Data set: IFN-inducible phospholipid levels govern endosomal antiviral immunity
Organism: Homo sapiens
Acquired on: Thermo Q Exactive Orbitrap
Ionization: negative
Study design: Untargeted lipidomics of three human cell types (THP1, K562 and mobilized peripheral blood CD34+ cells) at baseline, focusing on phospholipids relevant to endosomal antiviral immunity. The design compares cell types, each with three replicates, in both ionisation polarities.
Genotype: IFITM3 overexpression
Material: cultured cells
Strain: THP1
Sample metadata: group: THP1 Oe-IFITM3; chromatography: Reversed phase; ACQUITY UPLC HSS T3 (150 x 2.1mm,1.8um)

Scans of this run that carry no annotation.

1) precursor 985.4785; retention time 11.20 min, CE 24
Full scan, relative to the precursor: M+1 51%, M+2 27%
BIG PEAKS (above 50% of base peak) at m/z 92.076 / 885.555 / 886.555 / 967.463 / 985.474.
MID-SIZE PEAKS (10-50%) at m/z 82.900 / 93.979 / 180.901 / 191.982 / 223.001 / 236.926 / 241.011 / 252.023 / 303.236 / 304.919 / 306.225 / 419.256 / 545.832 / 806.422 / 807.423 / 887.556.

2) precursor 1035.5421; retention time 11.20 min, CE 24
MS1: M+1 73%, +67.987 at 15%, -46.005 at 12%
BIG PEAKS (above 50% of base peak) at m/z 885.555.
MID-SIZE PEAKS (10-50%) at m/z 92.072 / 92.078 / 241.012 / 283.265 / 303.236 / 376.940 / 727.531 / 886.548.
SMALL PEAKS (below 10%) at m/z 151.991 / 157.835.

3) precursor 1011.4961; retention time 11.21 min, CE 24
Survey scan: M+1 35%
BIG PEAKS (above 50% of base peak) at m/z 81.932 / 370.696 / 641.486 / 690.772 / 801.727 / 883.185 / 911.567 / 939.400 / 1011.490.

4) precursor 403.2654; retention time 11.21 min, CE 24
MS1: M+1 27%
BIG PEAKS (above 50% of base peak) at m/z 61.987 / 269.035 / 403.264.
MID-SIZE PEAKS (10-50%) at m/z 203.152 / 256.292 / 274.842 / 315.318.

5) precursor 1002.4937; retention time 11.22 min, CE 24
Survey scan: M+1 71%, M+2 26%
BIG PEAKS (above 50% of base peak) at m/z 655.242 / 656.241.
MID-SIZE PEAKS (10-50%) at m/z 92.071 / 92.077 / 296.932 / 297.927 / 315.940 / 324.337 / 389.978 / 599.314 / 657.239 / 676.202 / 786.124.
SMALL PEAKS (below 10%) at m/z 69.956 / 164.041 / 284.003.

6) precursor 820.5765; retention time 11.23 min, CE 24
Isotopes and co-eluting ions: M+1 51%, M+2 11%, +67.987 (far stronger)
BIG PEAKS (above 50% of base peak) at m/z 281.249.
MID-SIZE PEAKS (10-50%) at m/z 61.987 / 92.075 / 271.228 / 279.233 / 282.253 / 450.295 / 614.209 / 627.519 / 730.938 / 760.549 / 761.558.
SMALL PEAKS (below 10%) at m/z 83.961 / 111.080 / 111.865 / 155.003 / 241.013.

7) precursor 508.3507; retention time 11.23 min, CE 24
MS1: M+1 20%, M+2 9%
BIG PEAKS (above 50% of base peak) at m/z 59.013 / 61.987.
MID-SIZE PEAKS (10-50%) at m/z 92.075 / 460.334.
SMALL PEAKS (below 10%) at m/z 115.112 / 309.731.

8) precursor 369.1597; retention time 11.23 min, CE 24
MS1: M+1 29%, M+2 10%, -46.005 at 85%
BIG PEAKS (above 50% of base peak) at m/z 61.987 / 92.072 / 92.077.
MID-SIZE PEAKS (10-50%) at m/z 50.922 / 53.930 / 70.073 / 307.158.

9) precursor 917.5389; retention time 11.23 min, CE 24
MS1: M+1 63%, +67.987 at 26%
BIG PEAKS (above 50% of base peak) at m/z 835.535.
MID-SIZE PEAKS (10-50%) at m/z 92.071 / 92.078 / 92.092 / 119.910 / 171.924 / 241.013 / 255.233 / 281.251 / 413.060 / 472.779 / 553.277 / 569.288 / 685.616 / 777.460 / 836.535.

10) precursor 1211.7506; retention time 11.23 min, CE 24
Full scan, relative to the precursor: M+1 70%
BIG PEAKS (above 50% of base peak) at m/z 885.555.
MID-SIZE PEAKS (10-50%) at m/z 92.074 / 241.013 / 283.266 / 303.233 / 653.626 / 669.095 / 886.553.
SMALL PEAKS (below 10%) at m/z 89.997 / 152.995 / 444.822.

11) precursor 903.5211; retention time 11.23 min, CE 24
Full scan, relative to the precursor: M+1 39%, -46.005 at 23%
BIG PEAKS (above 50% of base peak) at m/z 835.533.
MID-SIZE PEAKS (10-50%) at m/z 92.075 / 241.012 / 246.862 / 255.233 / 281.249 / 429.305 / 474.994 / 553.284 / 836.534 / 903.529.
SMALL PEAKS (below 10%) at m/z 117.010.

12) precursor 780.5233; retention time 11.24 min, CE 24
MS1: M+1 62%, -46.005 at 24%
BIG PEAKS (above 50% of base peak) at m/z 61.987.
MID-SIZE PEAKS (10-50%) at m/z 220.933 / 281.250 / 319.229 / 672.136.
SMALL PEAKS (below 10%) at m/z 445.127.

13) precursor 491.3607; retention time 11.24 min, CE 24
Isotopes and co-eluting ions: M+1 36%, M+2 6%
BIG PEAKS (above 50% of base peak) at m/z 64.727 / 78.562 / 98.501 / 120.611 / 180.855 / 301.002 / 487.127.

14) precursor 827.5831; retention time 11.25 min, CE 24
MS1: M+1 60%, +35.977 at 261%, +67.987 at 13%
BIG PEAKS (above 50% of base peak) at m/z 305.250 / 311.296.
MID-SIZE PEAKS (10-50%) at m/z 92.074 / 306.253 / 312.300 / 827.587.
SMALL PEAKS (below 10%) at m/z 61.987 / 78.075 / 107.883 / 268.243 / 537.831.

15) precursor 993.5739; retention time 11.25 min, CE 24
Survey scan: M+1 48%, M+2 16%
BIG PEAKS (above 50% of base peak) at m/z 911.568.
MID-SIZE PEAKS (10-50%) at m/z 92.075 / 135.059 / 152.995 / 156.957 / 241.012 / 283.267 / 329.247 / 419.256 / 500.859 / 596.621 / 600.325 / 716.464 / 729.330 / 864.893 / 912.566.
SMALL PEAKS (below 10%) at m/z 99.885.

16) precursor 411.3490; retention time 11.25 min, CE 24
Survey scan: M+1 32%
BIG PEAKS (above 50% of base peak) at m/z 83.049.
MID-SIZE PEAKS (10-50%) at m/z 61.987 / 65.929 / 92.077 / 97.065 / 103.112 / 224.855 / 288.736 / 311.170 / 325.185 / 411.348.

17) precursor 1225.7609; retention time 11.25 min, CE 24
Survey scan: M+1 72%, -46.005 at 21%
BIG PEAKS (above 50% of base peak) at m/z 885.555.
MID-SIZE PEAKS (10-50%) at m/z 92.077 / 113.065 / 198.764 / 241.012 / 270.142 / 503.188 / 581.310 / 615.955 / 886.550 / 1165.690.

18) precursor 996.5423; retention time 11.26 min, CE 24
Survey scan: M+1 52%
BIG PEAKS (above 50% of base peak) at m/z 911.567.
MID-SIZE PEAKS (10-50%) at m/z 92.077 / 147.848 / 209.995 / 241.012 / 272.079 / 782.418 / 785.625 / 861.556 / 864.271 / 885.550 / 912.561.

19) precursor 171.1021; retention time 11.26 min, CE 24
BIG PEAKS (above 50% of base peak) at m/z 171.102.
MID-SIZE PEAKS (10-50%) at m/z 59.012 / 61.987 / 127.112 / 134.864 / 153.091 / 168.835 / 168.989.
SMALL PEAKS (below 10%) at m/z 153.869.

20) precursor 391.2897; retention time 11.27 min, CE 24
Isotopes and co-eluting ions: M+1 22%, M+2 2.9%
BIG PEAKS (above 50% of base peak) at m/z 59.013.
SMALL PEAKS (below 10%) at m/z 60.016 / 61.928 / 61.987 / 154.913 / 281.794 / 387.890.

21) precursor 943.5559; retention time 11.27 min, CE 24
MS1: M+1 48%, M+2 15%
BIG PEAKS (above 50% of base peak) at m/z 861.553.
MID-SIZE PEAKS (10-50%) at m/z 241.012 / 281.250 / 417.242 / 579.294 / 862.554 / 885.553 / 886.560.
SMALL PEAKS (below 10%) at m/z 92.072 / 92.077 / 152.995 / 167.088 / 223.002 / 282.253 / 283.264 / 303.234 / 610.897 / 634.839 / 694.698 / 707.091 / 771.220.

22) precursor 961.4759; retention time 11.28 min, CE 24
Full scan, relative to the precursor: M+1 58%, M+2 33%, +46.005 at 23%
BIG PEAKS (above 50% of base peak) at m/z 92.077 / 861.545 / 961.466.
MID-SIZE PEAKS (10-50%) at m/z 92.072 / 250.880 / 262.888 / 442.448 / 448.228 / 582.424 / 650.729 / 851.638 / 862.554 / 885.560.

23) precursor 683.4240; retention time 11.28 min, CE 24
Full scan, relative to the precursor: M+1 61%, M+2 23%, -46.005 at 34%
BIG PEAKS (above 50% of base peak) at m/z 505.324 / 506.323.
MID-SIZE PEAKS (10-50%) at m/z 108.026 / 115.920 / 134.934 / 158.975 / 184.152 / 412.903 / 524.024 / 603.572 / 637.415 / 638.412.

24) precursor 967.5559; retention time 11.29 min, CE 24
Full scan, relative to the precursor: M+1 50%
BIG PEAKS (above 50% of base peak) at m/z 885.552.
MID-SIZE PEAKS (10-50%) at m/z 241.012 / 283.265 / 303.233 / 419.260 / 581.311 / 886.554.
SMALL PEAKS (below 10%) at m/z 68.068 / 78.958 / 92.073 / 130.119 / 152.995 / 223.002 / 259.023 / 259.245 / 266.013 / 281.253 / 288.239 / 297.038 / 304.238 / 527.799 / 550.361 / 582.313 / 601.284 / 709.509.

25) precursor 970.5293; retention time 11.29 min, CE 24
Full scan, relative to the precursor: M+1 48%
BIG PEAKS (above 50% of base peak) at m/z 885.554 / 886.556.
MID-SIZE PEAKS (10-50%) at m/z 92.075 / 152.995 / 241.013 / 283.264 / 303.233 / 419.258 / 581.309 / 887.567.
SMALL PEAKS (below 10%) at m/z 78.958 / 204.174 / 223.002 / 284.269 / 297.039 / 304.238 / 314.379 / 344.296 / 402.737 / 582.315 / 599.418 / 649.698 / 682.036 / 769.838 / 888.562 / 911.559.

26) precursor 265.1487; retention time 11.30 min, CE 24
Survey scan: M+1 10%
BIG PEAKS (above 50% of base peak) at m/z 265.148.
MID-SIZE PEAKS (10-50%) at m/z 61.987 / 96.959.
SMALL PEAKS (below 10%) at m/z 82.099 / 120.962 / 125.852 / 140.060.

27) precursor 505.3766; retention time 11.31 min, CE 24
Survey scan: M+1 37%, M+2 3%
BIG PEAKS (above 50% of base peak) at m/z 59.013.
MID-SIZE PEAKS (10-50%) at m/z 459.330.
SMALL PEAKS (below 10%) at m/z 60.016 / 70.038 / 79.925 / 92.074 / 101.061 / 198.007 / 445.355 / 445.752 / 446.356 / 460.331.

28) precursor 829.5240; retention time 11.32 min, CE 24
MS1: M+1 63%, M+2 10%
BIG PEAKS (above 50% of base peak) at m/z 281.249 / 747.520.
MID-SIZE PEAKS (10-50%) at m/z 255.234 / 282.253 / 748.522.
SMALL PEAKS (below 10%) at m/z 61.987 / 70.011 / 79.098 / 83.060 / 92.074 / 152.995 / 170.824 / 256.237 / 305.250 / 311.297 / 391.227 / 483.277.

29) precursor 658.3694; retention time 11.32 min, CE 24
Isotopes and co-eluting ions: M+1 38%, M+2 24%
BIG PEAKS (above 50% of base peak) at m/z 61.987.
MID-SIZE PEAKS (10-50%) at m/z 92.073.
SMALL PEAKS (below 10%) at m/z 50.931 / 450.518 / 558.549.

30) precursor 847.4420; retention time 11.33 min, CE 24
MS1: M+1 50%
BIG PEAKS (above 50% of base peak) at m/z 847.440.
MID-SIZE PEAKS (10-50%) at m/z 115.920 / 116.928 / 152.995 / 172.954 / 236.927 / 241.012 / 255.234 / 281.250 / 305.248 / 747.523 / 756.403 / 845.554.
SMALL PEAKS (below 10%) at m/z 61.987 / 67.022 / 78.957 / 150.070 / 277.809 / 282.254 / 320.275 / 461.142 / 470.148 / 757.409.

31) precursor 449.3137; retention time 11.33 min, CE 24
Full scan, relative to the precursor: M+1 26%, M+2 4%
BIG PEAKS (above 50% of base peak) at m/z 61.987 / 92.074 / 237.067.
MID-SIZE PEAKS (10-50%) at m/z 99.081 / 139.962 / 143.163 / 215.794 / 363.951.

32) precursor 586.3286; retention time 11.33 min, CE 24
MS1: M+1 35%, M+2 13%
BIG PEAKS (above 50% of base peak) at m/z 61.987.
SMALL PEAKS (below 10%) at m/z 55.918 / 92.073 / 92.078 / 180.953 / 425.921.

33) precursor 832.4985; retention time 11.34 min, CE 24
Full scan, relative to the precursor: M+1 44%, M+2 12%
BIG PEAKS (above 50% of base peak) at m/z 281.249.
MID-SIZE PEAKS (10-50%) at m/z 61.987 / 255.233 / 256.237 / 282.252 / 747.521 / 748.523 / 832.496.
SMALL PEAKS (below 10%) at m/z 68.053 / 75.885 / 83.060 / 92.072 / 92.076 / 152.995 / 195.807 / 281.273 / 283.260 / 303.243 / 391.229 / 395.265 / 465.261 / 749.527.

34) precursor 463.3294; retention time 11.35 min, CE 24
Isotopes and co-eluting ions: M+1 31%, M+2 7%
BIG PEAKS (above 50% of base peak) at m/z 59.013.
MID-SIZE PEAKS (10-50%) at m/z 61.987 / 92.073.
SMALL PEAKS (below 10%) at m/z 60.016 / 161.149 / 198.972 / 266.958 / 291.078 / 403.314 / 461.335.

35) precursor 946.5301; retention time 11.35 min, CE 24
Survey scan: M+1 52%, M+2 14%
BIG PEAKS (above 50% of base peak) at m/z 861.554 / 862.558.
MID-SIZE PEAKS (10-50%) at m/z 92.072 / 92.077 / 241.012 / 279.234 / 281.249 / 283.266 / 863.558.
SMALL PEAKS (below 10%) at m/z 142.840 / 445.041 / 465.317 / 539.191.

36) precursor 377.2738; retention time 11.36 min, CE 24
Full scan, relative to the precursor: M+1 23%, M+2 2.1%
BIG PEAKS (above 50% of base peak) at m/z 92.075.
MID-SIZE PEAKS (10-50%) at m/z 61.987 / 103.862 / 143.964 / 276.797.

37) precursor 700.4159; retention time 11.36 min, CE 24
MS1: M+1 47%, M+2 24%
BIG PEAKS (above 50% of base peak) at m/z 61.987.
SMALL PEAKS (below 10%) at m/z 84.460 / 89.720 / 99.076 / 341.462 / 457.606.

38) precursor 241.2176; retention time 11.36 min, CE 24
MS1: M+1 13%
BIG PEAKS (above 50% of base peak) at m/z 241.218.
MID-SIZE PEAKS (10-50%) at m/z 61.987 / 92.076.
SMALL PEAKS (below 10%) at m/z 59.012 / 86.994 / 97.015 / 100.135 / 173.966 / 197.155 / 239.203.

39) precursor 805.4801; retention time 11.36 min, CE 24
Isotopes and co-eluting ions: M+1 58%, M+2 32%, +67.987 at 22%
BIG PEAKS (above 50% of base peak) at m/z 281.250 / 627.519.
MID-SIZE PEAKS (10-50%) at m/z 70.035 / 100.095 / 192.805 / 193.122 / 217.757 / 226.004 / 255.234 / 315.928 / 341.935 / 358.348 / 605.361 / 628.526 / 747.519 / 748.522 / 791.496.

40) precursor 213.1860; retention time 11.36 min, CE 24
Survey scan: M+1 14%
BIG PEAKS (above 50% of base peak) at m/z 213.186.
MID-SIZE PEAKS (10-50%) at m/z 92.076 / 168.988 / 180.033 / 180.858.
SMALL PEAKS (below 10%) at m/z 59.012 / 61.987 / 65.097 / 72.932 / 75.097 / 155.172 / 185.233 / 197.991 / 199.891 / 201.034 / 211.170.
